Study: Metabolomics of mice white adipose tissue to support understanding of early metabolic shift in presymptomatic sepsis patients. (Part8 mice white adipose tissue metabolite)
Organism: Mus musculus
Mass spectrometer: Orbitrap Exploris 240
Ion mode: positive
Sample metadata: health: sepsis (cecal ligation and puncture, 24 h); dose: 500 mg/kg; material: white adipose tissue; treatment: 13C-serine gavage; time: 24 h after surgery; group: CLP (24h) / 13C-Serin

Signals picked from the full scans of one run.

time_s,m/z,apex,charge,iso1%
472,281.174,1.9e5,-,-
472,179.064,1.7e5,-,-
472,227.127,1.5e5,-,-
473,90.977,3.3e5,-,-
473,268.238,1.8e5,-,-
473,348.990,6.8e5,-,-
473,98.984,6.6e5,-,-
473,350.987,6.4e5,-,-
473,254.994,5.7e5,-,-
473,176.989,5.4e5,-,-
473,116.107,1.8e5,-,-
473,153.127,1.7e5,-,-
473,193.122,1.5e5,-,-
474,392.228,5.7e5,-,-
474,102.128,1.3e5,-,-
474,731.171,4.8e5,-,-
474,244.206,4.5e5,-,-
474,825.189,3.5e5,-,-
474,822.941,2.5e5,-,-
474,825.063,2.3e5,-,-
474,223.117,1.7e5,-,-
475,939.645,9.3e5,-,-
475,939.503,7.4e5,-,-
475,822.064,6.4e5,2,129
475,940.075,5.6e5,-,-
475,730.948,5.1e5,3,80
475,939.358,4.6e5,1,57
475,308.186,3.7e5,-,-
475,731.392,2.8e5,-,-
475,253.143,1.7e5,-,-
475,543.260,1.3e5,-,-
475,137.096,1.0e5,-,-
476,822.190,8.4e5,2,75
476,939.931,7.6e5,-,-
476,202.180,7.5e5,-,-
476,266.139,6.2e5,-,-
476,822.819,5.1e5,-,-
476,731.059,4.6e5,-,-
476,788.296,3.4e5,-,-
476,853.885,3.0e5,-,-
476,788.674,2.7e5,-,-
476,747.152,2.4e5,-,-
476,854.318,1.7e5,-,-
476,901.342,1.6e5,-,-
476,179.143,1.6e5,-,-
476,942.927,1.4e5,-,-
476,788.795,1.3e5,-,-
476,242.211,5.4e5,-,-
476,901.196,3.9e5,-,-
476,900.907,3.5e5,-,-
476,788.546,3.2e5,-,-
476,900.765,3.1e5,-,-
476,940.217,2.5e5,-,-
476,854.173,2.5e5,-,-
476,747.528,2.4e5,-,-
476,901.052,2.3e5,-,-
476,264.194,2.1e5,-,-
476,118.979,2.1e5,-,-
476,248.128,2.0e5,-,-
476,824.939,1.8e5,-,-
476,181.159,1.5e5,-,-
477,620.291,7.5e5,-,-
477,788.421,4.2e5,-,-
477,854.029,3.7e5,-,-
477,747.277,3.1e5,-,-
477,853.601,2.3e5,-,-
477,786.600,1.8e5,-,-
478,803.159,4.9e5,-,-
478,803.302,3.2e5,-,-
478,936.849,3.1e5,-,-
478,747.403,2.7e5,-,-
478,803.447,2.5e5,-,-
478,802.870,2.5e5,-,-
478,702.765,2.5e5,-,-
478,703.015,2.1e5,-,-
478,803.589,1.8e5,-,-
478,183.174,1.6e5,-,-
478,158.096,1.1e5,-,-
478,97.101,5.5e5,-,-
478,702.889,3.2e5,-,-
478,396.274,2.8e5,-,-
478,179.107,2.4e5,-,-
478,936.683,2.3e5,-,-
478,263.164,2.3e5,-,-
478,163.075,1.9e5,-,-
478,263.889,1.5e5,-,-
478,71.086,1.2e5,-,-
478,91.054,1.2e5,-,-
478,271.227,1.1e5,-,-
479,177.127,6.5e5,-,-
479,309.204,5.3e5,-,-
479,803.015,4.3e5,-,-
479,135.080,4.0e5,-,-
479,277.179,3.5e5,-,-
479,205.159,2.9e5,-,-
479,313.077,2.4e5,-,-
480,249.185,6.4e5,-,-
480,427.317,3.5e5,-,-
480,187.148,2.9e5,-,-
480,87.077,2.2e5,-,-
480,240.196,1.7e5,-,-
480,207.174,1.7e5,-,-
480,449.299,1.5e5,-,-
480,213.149,3.0e5,-,-
480,281.211,1.2e5,-,-
480,88.112,1.1e5,-,-
481,267.195,3.1e5,-,-
481,307.188,2.6e5,-,-
481,213.185,2.3e5,-,-
481,372.244,2.2e5,-,-
481,241.143,2.1e5,-,-
481,173.117,1.3e5,-,-
481,301.141,1.3e5,-,-
482,376.298,6.0e5,-,-
482,295.190,6.0e5,-,-
482,490.265,4.1e5,-,-
482,304.894,3.9e5,-,-
482,318.281,3.8e5,-,-
482,181.122,3.0e5,-,-
482,285.206,2.9e5,-,-
482,500.379,2.8e5,-,-
482,297.242,2.7e5,-,-
482,369.384,2.5e5,-,-
482,279.232,1.9e5,-,-
482,297.046,1.9e5,-,-
482,339.214,1.9e5,-,-
482,304.175,1.4e5,-,-
482,281.247,1.4e5,-,-
482,130.086,1.3e5,-,-
482,299.062,5.5e5,-,-
482,198.185,5.0e5,-,-
482,238.142,2.2e5,-,-
482,287.233,1.9e5,-,-
482,222.112,1.7e5,-,-
482,99.080,1.4e5,-,-
482,203.081,1.2e5,-,-
482,99.044,9.7e4,-,-
483,245.100,1.9e5,-,-
483,313.274,1.3e5,-,-
484,341.305,5.6e5,1,25
484,210.185,3.3e5,-,-
484,258.206,1.2e5,-,-
484,227.201,6.8e5,-,-
484,384.274,5.6e5,1,22
484,281.138,3.7e5,-,-
484,319.175,3.5e5,-,-
484,223.169,3.1e5,-,-
484,701.063,2.9e5,-,-
484,648.149,2.1e5,-,-
484,217.106,1.9e5,-,-
484,183.078,1.3e5,-,-
484,371.315,1.3e5,-,-
484,281.174,1.1e5,-,-
485,119.086,6.9e5,-,-
485,437.193,6.4e5,-,-
485,446.254,6.1e5,-,-
485,389.230,4.4e5,-,-
485,349.237,4.3e5,-,-
485,173.154,4.2e5,-,-
485,184.170,3.6e5,-,-
485,460.270,3.0e5,-,-
485,115.112,2.5e5,-,-
485,548.322,2.2e5,-,-
485,100.112,1.2e5,-,-
485,233.175,1.1e5,-,-
485,376.342,9.3e4,-,-
485,127.112,9.2e4,-,-
486,684.165,5.1e5,-,-
486,254.212,4.0e5,-,-
486,620.364,3.6e5,-,-
486,271.188,3.3e5,-,-
486,272.222,3.0e5,-,-
486,236.165,2.3e5,-,-
486,397.272,1.9e5,-,-
486,117.091,1.3e5,-,-
486,325.200,1.0e5,-,-
486,225.091,2.1e5,-,-
486,332.860,1.0e5,-,-
487,230.248,7.6e5,-,-
487,217.122,6.5e5,-,-
487,214.253,5.2e5,-,-
487,283.188,2.8e5,-,-
487,87.077,2.2e5,-,-
487,225.185,1.6e5,-,-
487,215.093,1.2e5,-,-
488,225.128,4.4e5,-,-
488,331.217,3.0e5,-,-
488,203.128,2.5e5,-,-
488,685.436,2.2e5,-,-
488,226.217,1.8e5,-,-
488,172.152,1.5e5,-,-
488,203.081,1.1e5,-,-
488,295.226,1.0e5,-,-
488,129.055,7.0e5,-,-
488,189.112,6.9e5,-,-
488,430.347,6.6e5,-,-
488,253.180,4.2e5,-,-
488,143.070,4.0e5,-,-
488,706.328,3.3e5,-,-
488,377.300,2.7e5,-,-
488,111.044,2.7e5,-,-
488,115.075,1.4e5,-,-
488,141.091,1.4e5,-,-
488,71.086,1.3e5,-,-
488,91.054,1.1e5,-,-
488,267.268,1.0e5,-,-
489,249.146,7.6e5,-,-
489,177.127,4.0e5,-,-
489,135.117,3.9e5,-,-
489,200.237,3.3e5,-,-
489,153.127,3.2e5,-,-
489,219.174,2.8e5,-,-
489,253.141,2.4e5,-,-
489,149.132,2.2e5,-,-
489,85.065,1.5e5,-,-
489,167.143,1.4e5,-,-
489,153.091,1.3e5,-,-
489,139.075,1.1e5,-,-
489,291.253,9.9e4,-,-
490,310.235,6.2e5,-,-
490,294.206,4.2e5,-,-
490,149.096,3.6e5,-,-
490,149.060,2.8e5,-,-
490,239.201,2.2e5,-,-
490,221.190,1.9e5,-,-
490,294.183,1.7e5,-,-
490,197.190,1.2e5,-,-
490,236.072,1.2e5,-,-
490,271.227,1.1e5,-,-
490,247.227,1.1e5,-,-
490,364.834,9.7e4,-,-
490,387.193,3.8e5,-,-
490,272.258,1.5e5,-,-
490,113.096,1.2e5,-,-
490,128.107,9.8e4,-,-
491,87.082,4.1e5,-,-
491,182.009,2.2e5,-,-
491,269.211,1.9e5,-,-
492,193.195,1.0e5,-,-
492,99.080,9.8e4,-,-
492,137.096,9.4e4,-,-
492,211.206,9.4e4,-,-
492,248.901,8.8e4,-,-
492,252.172,3.3e5,-,-
492,256.263,1.8e5,-,-
492,175.090,9.6e4,-,-
492,179.107,9.2e4,-,-
493,311.128,5.5e5,-,-
493,451.353,2.4e5,-,-
493,98.096,1.0e5,-,-
493,413.266,9.5e4,-,-
494,135.080,6.6e5,-,-
494,223.075,3.2e5,-,-
494,344.243,2.3e5,-,-
494,356.186,2.3e5,-,-
494,327.216,2.0e5,-,-
494,363.099,1.8e5,-,-
494,358.222,1.7e5,-,-
494,230.248,5.1e5,-,-
494,129.127,3.6e5,-,-
494,237.079,2.4e5,-,-
494,260.164,1.3e5,-,-
494,193.122,1.3e5,-,-
494,322.952,9.7e4,-,-
495,177.055,7.8e5,-,-
495,163.039,4.3e5,-,-
495,251.128,4.3e5,-,-
495,203.143,3.1e5,-,-
495,217.143,2.2e5,-,-
495,444.807,1.2e5,-,-
495,179.143,9.5e4,-,-
495,70.073,9.2e4,-,-
495,300.202,8.6e4,-,-
496,239.162,8.2e5,-,-
496,217.162,2.1e5,-,-
496,102.128,1.2e5,-,-
496,217.068,1.2e5,-,-
496,285.242,1.1e5,-,-
496,229.143,6.6e5,-,-
496,263.082,4.4e5,-,-
496,99.008,2.9e5,-,-
496,342.170,2.4e5,-,-
496,74.060,2.2e5,-,-
496,296.220,2.1e5,-,-
496,333.300,1.4e5,-,-
496,233.060,1.3e5,-,-
496,226.141,1.1e5,-,-
496,332.860,1.1e5,-,-
496,129.053,1.0e5,-,-
497,298.082,9.2e5,-,-
497,299.078,5.5e5,-,-
497,430.888,5.3e5,-,-
497,288.253,5.0e5,-,-
497,432.885,4.7e5,-,-
497,428.891,3.0e5,-,-
497,225.043,2.8e5,-,-
497,281.051,2.8e5,-,-
497,243.195,2.2e5,-,-
497,343.209,1.9e5,-,-
497,173.078,1.5e5,-,-
497,181.159,1.0e5,-,-
497,366.865,9.9e4,-,-
497,268.227,7.7e5,1,16
497,447.283,7.3e5,-,-
497,788.479,5.3e5,-,-
497,700.427,4.9e5,-,-
497,656.401,4.1e5,-,-
497,832.505,3.7e5,-,-
497,290.209,2.3e5,-,-
497,189.978,1.1e5,-,-
497,392.288,8.4e4,-,-
498,439.353,1.7e5,-,-
498,524.321,1.3e5,-,-
499,325.201,6.2e5,-,-
499,733.453,1.9e5,-,-
499,90.091,1.3e5,-,-
499,127.112,8.5e4,-,-
499,667.414,8.8e5,2,67
499,689.427,5.2e5,2,74
499,185.154,5.1e5,-,-
499,337.271,3.8e5,-,-
499,167.143,3.8e5,-,-
499,711.440,2.6e5,2,71
499,567.364,2.4e5,-,-
499,279.195,2.3e5,-,-
499,267.157,2.1e5,-,-
499,141.102,1.9e5,-,-
499,313.143,1.4e5,-,-
499,125.096,1.3e5,-,-
499,299.258,1.1e5,-,-
499,285.206,1.1e5,-,-
500,146.974,1.1e5,-,-
500,654.259,1.0e5,-,-
501,135.117,5.9e5,-,-
501,153.127,4.7e5,-,-
501,244.227,1.8e5,-,-
501,97.065,1.7e5,-,-
501,151.148,1.6e5,-,-
501,265.157,1.5e5,-,-
501,223.206,1.3e5,-,-
501,84.081,1.1e5,-,-
501,300.202,1.1e5,-,-
501,128.107,1.0e5,-,-
501,89.071,9.0e4,-,-
501,310.201,7.2e5,-,-
501,237.185,2.8e5,-,-
501,315.157,2.7e5,-,-
501,307.248,2.4e5,-,-
501,964.583,2.2e5,-,-
501,348.217,2.0e5,-,-
501,107.085,1.8e5,-,-
501,203.081,1.0e5,-,-
501,257.247,8.0e4,-,-
502,876.532,7.8e5,1,50
502,682.290,5.4e5,-,-
502,221.117,5.3e5,-,-
502,920.556,3.9e5,1,58
502,277.180,2.7e5,-,-
502,460.781,2.3e5,-,-
502,313.237,1.6e5,-,-
502,251.186,1.3e5,-,-
502,295.226,1.2e5,-,-
502,183.138,1.1e5,-,-
502,520.333,1.0e5,-,-
502,427.267,8.6e4,-,-
502,188.128,8.6e4,-,-
503,175.096,7.6e5,-,-
503,403.256,6.4e5,2,51
503,101.023,4.8e5,-,-
503,211.169,4.6e5,-,-
503,269.173,4.4e5,-,-
503,119.034,4.4e5,-,-
503,353.266,3.1e5,-,-
503,416.756,2.7e5,-,-
503,392.243,2.6e5,-,-
503,253.141,2.5e5,-,-
503,115.039,2.5e5,-,-
503,394.743,1.8e5,-,-
503,157.086,1.8e5,-,-
503,725.522,1.3e5,-,-
503,335.220,1.1e5,-,-
503,273.185,9.2e4,-,-
503,99.080,8.8e4,-,-
503,436.269,4.7e5,-,-
503,133.086,1.5e5,-,-
504,480.296,6.8e5,1,28
504,358.222,1.3e5,-,-
504,248.900,1.1e5,-,-
505,367.257,3.8e5,-,-
505,189.112,7.2e4,-,-
506,330.227,3.0e5,-,-
506,296.222,2.8e5,-,-
506,86.060,2.3e5,-,-
506,216.196,1.5e5,-,-
506,121.065,1.2e5,-,-
506,104.071,1.2e5,-,-
506,233.154,1.1e5,-,-
507,205.159,6.7e5,-,-
507,183.102,4.9e5,-,-
507,256.191,4.4e5,-,-
